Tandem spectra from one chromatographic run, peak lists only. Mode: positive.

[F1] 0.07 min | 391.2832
+++ (30-100%): [113.0453, 148.9223, 279.0627]
++ (5-30%): [71.0850, 166.8823, 261.1416]
+ (0-5%): [331.0307, 373.1604, 374.2468]

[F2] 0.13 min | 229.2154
+++ (30-100%): [89.0012, 103.0250, 117.0492, 159.0755, 173.1149, 211.0893]
++ (5-30%): [83.0884, 85.1001, 97.1297, 101.1233, 120.9893, 131.0083, 139.0129, 145.0452, 149.0839, 153.0812, 163.1346, 167.1644, 169.0540, 181.1281, 183.0320, 184.8888, 187.1339, 187.9835, 191.1779, 201.1392, 209.0966, 212.1190]

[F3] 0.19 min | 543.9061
+++ (30-100%): [525.2189, 526.1127, 527.0268]
++ (5-30%): [153.1150, 299.0309, 321.2162, 328.2210, 341.8017, 355.1942, 362.0794, 399.3760, 427.2920, 451.7179, 463.9175, 481.3757, 483.0621, 483.8843, 485.0504, 497.6634, 499.8315, 500.8048, 501.8607, 502.6967, 508.3010, 512.2565, 513.7186, 531.3851, 535.0327]

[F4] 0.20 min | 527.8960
+++ (30-100%): [527.8959]
++ (5-30%): [510.5378]
+ (0-5%): [327.2442, 328.1324, 329.2193, 339.3525, 375.2035, 444.0525, 451.4980, 465.1707, 466.0896, 467.8807, 469.9886, 483.7010, 484.3177, 486.7804, 491.9305, 492.9983, 502.2887, 511.4909, 521.8275]

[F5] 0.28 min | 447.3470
+++ (30-100%): [141.0426, 289.1451, 307.1656, 429.2027, 431.0696]
++ (5-30%): [99.0546, 284.9240, 287.9373, 319.0565, 324.0145, 332.2924, 343.0425, 348.9604, 373.1782, 374.9607, 386.4331, 402.1940, 403.1524, 405.4183, 406.4755, 430.1633]
+ (0-5%): [303.2119, 329.3082, 370.1504, 387.1186, 401.4379, 411.0688, 412.2134]

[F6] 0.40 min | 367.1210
+++ (30-100%): [308.9773, 349.1825]
++ (5-30%): [117.1164, 175.1205, 205.1578, 233.1102, 241.2574, 251.0588, 291.2487, 293.2979, 305.0006, 307.0839, 311.2088, 321.2450, 322.9318, 331.2289, 340.0196, 350.1610]
+ (0-5%): [179.1134, 209.1274, 221.2324, 239.1245, 243.2136, 265.1586, 269.3240, 308.3550, 323.8282, 325.3294]

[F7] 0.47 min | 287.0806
+++ (30-100%): [177.0586, 269.1085]
++ (5-30%): [174.9912, 187.0679, 213.0501, 227.1247, 231.1440, 241.1815, 245.1993, 259.2400, 270.2399]
+ (0-5%): [142.9677, 147.1159, 157.1642, 171.1416, 173.0943, 185.2162, 189.0807, 191.1976, 199.9347, 203.2101, 222.8770, 225.0258, 243.1487, 245.9740, 251.1458, 255.2769, 257.0265]

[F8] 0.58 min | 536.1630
+++ (30-100%): [149.0448, 281.0508, 299.0613, 415.0364]
++ (5-30%): [167.0551, 221.0843, 223.0633, 225.0426, 326.9670, 341.0174, 344.9763, 359.0284]
+ (0-5%): [90.9207, 113.1204, 120.9884, 131.8380, 147.0655, 207.2469, 235.2459, 239.0956, 249.1075, 355.0675, 415.8870, 486.9391, 495.7245]

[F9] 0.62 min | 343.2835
+++ (30-100%): [119.0876, 231.0248, 240.1559, 243.0059, 325.1538, 326.1936]
++ (5-30%): [123.1084, 181.1654, 199.0461, 203.1571, 209.0997, 224.9417, 233.0438, 237.2458, 241.0556, 251.2734, 255.1664, 263.1724, 269.1744, 283.1408, 287.1747, 297.2798, 301.9533, 302.8656, 307.0436, 311.1542, 315.2531, 334.2177]

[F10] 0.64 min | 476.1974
+++ (30-100%): [459.1644]
++ (5-30%): [369.1396, 458.0306]
+ (0-5%): [221.1037, 295.1019, 312.0885, 369.9561, 413.2287, 415.8821, 420.2394, 431.6726, 432.9058, 434.8520, 435.9116, 440.3675, 441.3162, 443.1666, 445.7890, 457.4266, 467.3135]

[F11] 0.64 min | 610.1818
+++ (30-100%): [355.0696]
++ (5-30%): [149.0447, 221.0842, 239.0948, 281.0506, 285.0093, 299.0613, 400.9835, 415.0371, 418.9945]
+ (0-5%): [101.8856, 106.1192, 117.9965, 147.0661, 156.1175, 167.0546, 190.9792, 225.0427, 266.9987, 324.2439, 344.9734, 450.1117, 489.0520, 494.2805, 521.6147, 549.4048, 584.5330]

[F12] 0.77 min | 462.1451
+++ (30-100%): [445.1169]
++ (5-30%): [427.1907, 444.0541]
+ (0-5%): [203.1192, 253.2697, 289.1781, 298.9583, 316.2112, 341.2050, 370.1327, 386.1949, 388.3446, 395.9766, 399.2316, 401.9367, 413.8499, 416.7317, 418.6552, 420.7796, 425.2493, 426.0599, 430.0888, 435.2552, 445.9008]

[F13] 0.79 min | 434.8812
+++ (30-100%): [322.9048, 324.8879]
++ (5-30%): [210.9557, 320.8728, 417.0811]
+ (0-5%): [99.0625, 209.0260, 212.9277, 286.7671, 324.0440, 331.2539, 339.2610, 377.3049, 388.2692, 389.1746, 390.8104, 393.8622, 398.9792, 400.2707, 407.4867, 417.9999]

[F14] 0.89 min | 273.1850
+++ (30-100%): [255.1052]
++ (5-30%): [159.1611, 163.1137, 199.1624, 201.1537, 203.2446, 213.1903, 227.1505, 242.9743, 245.1264, 256.1998]
+ (0-5%): [113.1498, 137.1513, 147.0503, 149.1584, 157.1136, 169.1589, 171.1499, 175.2206, 182.9826, 185.1530, 191.0116, 207.2514, 215.0438, 217.2151, 229.1397, 232.0294, 237.1387]

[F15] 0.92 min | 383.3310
+++ (30-100%): [365.1375]
++ (5-30%): [173.1022, 220.9920, 247.2321, 255.0626, 267.1680, 277.3166, 281.1739, 295.2143, 299.1510, 323.0834, 325.2551, 339.8048, 341.3338, 342.1097, 342.9112, 347.2200, 353.0175, 366.1466]
+ (0-5%): [109.0571, 163.1666, 225.1161, 251.2803, 253.1766, 265.0751, 283.0175, 305.1730, 366.8074]

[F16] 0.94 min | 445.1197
+++ (30-100%): [429.0688]
++ (5-30%): [384.8441, 426.9244, 429.7079, 436.8568]
+ (0-5%): [122.9772, 223.1153, 255.2194, 282.9396, 305.3819, 311.1291, 323.0930, 328.0656, 341.0382, 357.0454, 367.0643, 368.8954, 383.1125, 387.0887, 388.8624, 390.6676, 401.1760, 403.8236, 408.9279, 414.9471, 417.3955, 428.0361, 436.2492]

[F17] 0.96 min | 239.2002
+++ (30-100%): [221.1082]
++ (5-30%): [89.0566, 133.0224, 137.1509, 151.1204, 161.0889, 177.1766, 179.0563, 193.2079, 195.1716, 197.1541, 198.0001, 203.1393, 211.1700]
+ (0-5%): [109.1428, 119.1336, 135.1241, 139.1736, 141.1750, 147.1069, 155.1220, 163.0549, 165.1590, 181.1553, 183.1928, 192.0526, 208.1382, 222.0495]

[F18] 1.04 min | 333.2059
+++ (30-100%): [227.0434, 259.0643, 301.1572, 315.0894]
++ (5-30%): [151.1531, 199.0411, 207.1730, 221.0125, 231.2002, 255.0897, 271.2335, 273.0994, 287.3429, 289.0174, 290.2063, 297.1416, 305.2957, 316.0375]
+ (0-5%): [133.0768, 135.0198, 209.0608, 215.1558, 223.0745, 243.0648, 270.0911, 283.0257, 292.8643, 309.7148]

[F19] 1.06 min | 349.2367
+++ (30-100%): [233.0312, 247.0758, 331.1024, 332.0123]
++ (5-30%): [137.0165, 148.9670, 169.0274, 195.0530, 243.1740, 251.0915, 265.1542, 289.1231, 291.0088, 305.0928, 307.2585, 307.9592, 308.8126, 313.0946, 319.1502, 332.7580]
+ (0-5%): [171.0268, 177.2034, 217.0684, 261.1577, 263.0475, 277.1295, 321.3442, 334.1628]

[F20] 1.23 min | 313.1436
+++ (30-100%): [201.1179, 205.0992, 239.1344, 253.1695, 257.0750, 271.2989, 295.1536]
++ (5-30%): [91.1242, 111.1345, 129.0510, 165.1184, 183.1403, 191.0497, 213.1264, 232.8705, 241.1415, 243.0463, 251.1061, 254.1474, 255.1906, 259.1812, 267.2616, 269.0714, 272.2419, 277.2546, 281.1982, 285.1810, 296.1104]

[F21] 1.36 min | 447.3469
+++ (30-100%): [141.1386, 289.0585, 307.1383, 431.0894]
++ (5-30%): [85.0983, 99.0991, 288.1722, 371.4262, 384.7137, 387.0059, 403.0645, 403.9945, 410.9871, 428.7514, 429.4025, 430.2376]
+ (0-5%): [83.0723, 149.0861, 330.8946, 343.4015, 349.1996, 385.7851, 388.0673, 389.1511, 399.2056, 405.6598, 406.7032, 417.0971]

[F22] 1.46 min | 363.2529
+++ (30-100%): [247.0318]
++ (5-30%): [99.0760, 148.9914, 265.1714, 344.9961, 346.0496]
+ (0-5%): [167.1283, 195.0714, 233.1636, 243.7798, 273.0380, 277.8031, 289.0834, 291.9779, 300.8622, 303.1818, 304.1160, 307.2478, 317.3062, 319.0634, 319.8969, 321.1457, 322.0128, 327.1024, 328.1258]

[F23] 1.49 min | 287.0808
+++ (30-100%): [177.0020, 269.1831]
++ (5-30%): [173.0532, 174.9638, 188.9403, 213.0028, 270.1756]
+ (0-5%): [97.0599, 150.9426, 170.1053, 170.9396, 185.0586, 187.0187, 199.0969, 215.1768, 217.1937, 223.0936, 223.9381, 224.9917, 227.2621, 229.2150, 231.0924, 241.1740, 242.0891, 243.0834, 245.1801, 252.0295, 259.1996]

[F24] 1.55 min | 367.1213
+++ (30-100%): [309.0290, 340.1284, 349.1214]
++ (5-30%): [175.1068, 233.1760, 251.1911, 255.3103, 289.0897, 291.2003, 296.0305, 305.1963, 307.1967, 308.0707, 322.9561, 325.8596, 330.7644, 339.1955, 350.2262, 350.9042]
+ (0-5%): [179.0740, 193.1833, 213.0908, 219.1407, 279.0352, 293.2250, 295.1508, 303.1337, 321.2636]

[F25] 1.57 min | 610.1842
+++ (30-100%): [221.0841, 355.0697]
++ (5-30%): [149.0449, 239.0952, 281.0505, 285.0095, 299.0616, 344.9762, 400.9842, 415.0362, 418.9946]
+ (0-5%): [110.0961, 167.0553, 266.9996, 272.1458, 343.3361, 343.4058, 385.9349]

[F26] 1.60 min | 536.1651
+++ (30-100%): [149.0447, 281.0508, 299.0614, 415.0363]
++ (5-30%): [167.0553, 221.0838, 223.0631, 326.9650, 341.0177, 344.9763, 359.0278]
+ (0-5%): [147.0654, 215.2617, 223.9235, 225.0452, 239.0959, 241.2447, 291.2797, 355.0696, 366.6576, 478.6755, 503.1124, 531.5663]

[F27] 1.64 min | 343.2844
+++ (30-100%): [231.0876, 240.3042, 243.0846, 325.0798, 326.1039]
++ (5-30%): [101.0425, 119.0220, 167.1001, 185.0994, 204.9247, 221.1766, 227.1111, 233.1490, 269.1334, 280.0657, 281.0095, 283.1667, 284.9393, 286.0707, 287.1976, 298.8357, 301.2002, 301.9305, 303.0128, 307.0340, 308.0108, 315.1385]
+ (0-5%): [113.1239]

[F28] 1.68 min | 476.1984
+++ (30-100%): [459.1160]
++ (5-30%): [369.1573, 443.2319, 458.0363]
+ (0-5%): [221.0700, 295.0729, 311.1761, 390.9984, 403.1719, 404.0061, 413.0398, 414.1239, 415.2096, 415.8386, 416.8014, 420.1790, 432.0291, 433.0229, 434.6605, 435.7590, 440.0922, 441.1223, 441.7585, 445.9254, 452.7973, 459.9868, 469.9045]

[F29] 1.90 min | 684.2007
+++ (30-100%): [221.0842, 341.0174, 355.0697, 359.0282, 429.0887]
++ (5-30%): [149.0447, 223.0612, 225.0423, 239.0941, 281.0493, 285.0099, 299.0600, 400.9835, 418.9933, 475.0058]
+ (0-5%): [167.0534, 173.2031, 189.8072, 230.1922, 447.8389, 459.8318, 522.3600, 627.4153]

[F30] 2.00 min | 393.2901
+++ (30-100%): [149.0034, 150.0016, 280.1378, 281.1372, 375.0914, 375.8307]
++ (5-30%): [113.1142, 137.1355, 151.0433, 169.1002, 258.2085, 261.8735, 263.0883, 279.1348, 282.9972, 313.0653, 334.7495, 335.3526, 336.9685, 344.9194, 348.9672, 351.0561, 351.8228, 352.9672, 357.1340, 358.2256, 365.0999, 384.4332]

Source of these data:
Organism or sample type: Homo sapiens
Instrument: LTQ Orbitrap Velos
Preparation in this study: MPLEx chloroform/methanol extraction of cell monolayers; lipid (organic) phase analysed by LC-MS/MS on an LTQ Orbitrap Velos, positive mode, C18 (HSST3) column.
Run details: extract: MPLEx chloroform/methanol, organic phase (lipids); material: cultured lung cells, lipid extract; strain: Calu-3; treatment: pandemic H1N1 influenza virus (Cal04); method: lipidomics LC-MS/MS, positive mode, C18 column, LTQ Orbitrap Velos; time: 0 h
Project: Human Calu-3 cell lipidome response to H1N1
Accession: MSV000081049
